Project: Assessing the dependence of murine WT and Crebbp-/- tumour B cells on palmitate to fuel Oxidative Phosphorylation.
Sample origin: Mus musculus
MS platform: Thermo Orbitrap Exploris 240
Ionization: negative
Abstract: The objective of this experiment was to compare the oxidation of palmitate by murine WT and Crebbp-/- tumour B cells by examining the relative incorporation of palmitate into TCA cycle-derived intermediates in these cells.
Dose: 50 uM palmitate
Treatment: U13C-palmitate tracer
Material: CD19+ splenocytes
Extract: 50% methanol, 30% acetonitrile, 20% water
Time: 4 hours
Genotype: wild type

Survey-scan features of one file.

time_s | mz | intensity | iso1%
85 | 165.041 | 6.0e5 | -
85 | 763.560 | 5.3e5 | 44
85 | 688.582 | 4.7e5 | -
85 | 270.252 | 4.2e5 | -
85 | 482.254 | 4.0e5 | 48
85 | 255.249 | 3.3e5 | -
85 | 390.286 | 2.7e5 | -
85 | 283.285 | 2.1e5 | -
85 | 431.338 | 2.0e5 | -
85 | 384.312 | 1.9e5 | -
85 | 74.025 | 1.7e5 | -
85 | 552.273 | 1.5e5 | -
85 | 751.460 | 1.5e5 | -
85 | 99.020 | 1.3e5 | -
85 | 301.006 | 1.3e5 | -
85 | 199.134 | 1.3e5 | -
85 | 449.174 | 1.3e5 | -
85 | 471.313 | 1.2e5 | -
85 | 755.565 | 1.1e5 | -
85 | 873.601 | 1.0e5 | -
85 | 213.150 | 1.0e5 | -
85 | 325.156 | 9.6e4 | -
85 | 841.543 | 8.6e4 | -
85 | 283.032 | 8.6e4 | -
86 | 396.278 | 4.1e5 | -
86 | 255.247 | 3.4e5 | -
86 | 686.547 | 3.0e5 | -
86 | 283.280 | 2.7e5 | -
86 | 286.274 | 1.8e5 | -
86 | 283.197 | 1.7e5 | -
86 | 524.299 | 1.6e5 | -
86 | 873.670 | 1.4e5 | -
86 | 80.400 | 1.4e5 | -
86 | 283.235 | 1.3e5 | -
86 | 478.294 | 1.2e5 | -
86 | 254.103 | 1.0e5 | -
86 | 169.123 | 1.0e5 | -
86 | 784.600 | 8.6e4 | -
86 | 313.302 | 7.5e4 | -
87 | 666.536 | 4.7e5 | -
87 | 464.315 | 2.5e5 | -
87 | 185.118 | 2.4e5 | -
87 | 206.163 | 1.5e5 | -
87 | 457.298 | 1.2e5 | -
87 | 795.668 | 9.2e4 | -
87 | 74.171 | 7.6e4 | -
88 | 233.155 | 2.3e5 | -
88 | 258.240 | 2.0e5 | -
88 | 568.362 | 1.2e5 | -
88 | 829.580 | 9.9e4 | -
88 | 112.986 | 9.8e4 | -
88 | 522.356 | 9.6e4 | -
88 | 221.155 | 9.1e4 | -
88 | 239.112 | 8.9e4 | -
89 | 436.283 | 4.4e5 | -
89 | 253.217 | 3.0e5 | -
89 | 386.182 | 2.7e5 | -
89 | 540.331 | 1.7e5 | -
89 | 572.379 | 1.6e5 | -
89 | 871.654 | 1.5e5 | -
89 | 239.093 | 1.3e5 | -
89 | 598.372 | 1.3e5 | -
89 | 71.067 | 1.1e5 | -
89 | 197.118 | 7.7e4 | -
90 | 582.341 | 6.7e5 | 33
90 | 452.278 | 5.2e5 | 25
90 | 242.176 | 3.3e5 | -
90 | 143.108 | 1.7e5 | -
90 | 542.310 | 1.5e5 | -
90 | 167.038 | 1.4e5 | -
90 | 127.076 | 1.4e5 | -
90 | 166.040 | 1.3e5 | -
90 | 177.092 | 1.2e5 | -
90 | 438.299 | 1.1e5 | -
90 | 860.622 | 9.6e4 | -
90 | 213.113 | 8.4e4 | -
90 | 225.080 | 7.3e4 | -
90 | 437.267 | 5.5e5 | 33
90 | 435.252 | 2.3e5 | -
90 | 460.328 | 2.1e5 | 34
90 | 494.325 | 1.2e5 | -
90 | 155.108 | 8.1e4 | -
90 | 72.009 | 7.9e4 | -
90 | 330.171 | 6.4e4 | -
91 | 149.010 | 1.1e5 | -
91 | 112.999 | 8.4e4 | -
92 | 542.346 | 2.6e5 | -
92 | 112.040 | 9.4e4 | -
92 | 210.114 | 6.3e4 | -
93 | 600.390 | 2.1e5 | -
93 | 105.038 | 1.6e5 | -
93 | 183.103 | 1.1e5 | -
93 | 513.329 | 9.6e4 | -
93 | 169.087 | 6.5e4 | -
94 | 91.022 | 4.7e5 | -
94 | 226.109 | 3.5e5 | -
94 | 241.144 | 2.8e5 | -
94 | 115.076 | 2.4e5 | -
94 | 487.306 | 2.3e5 | -
94 | 514.324 | 2.1e5 | -
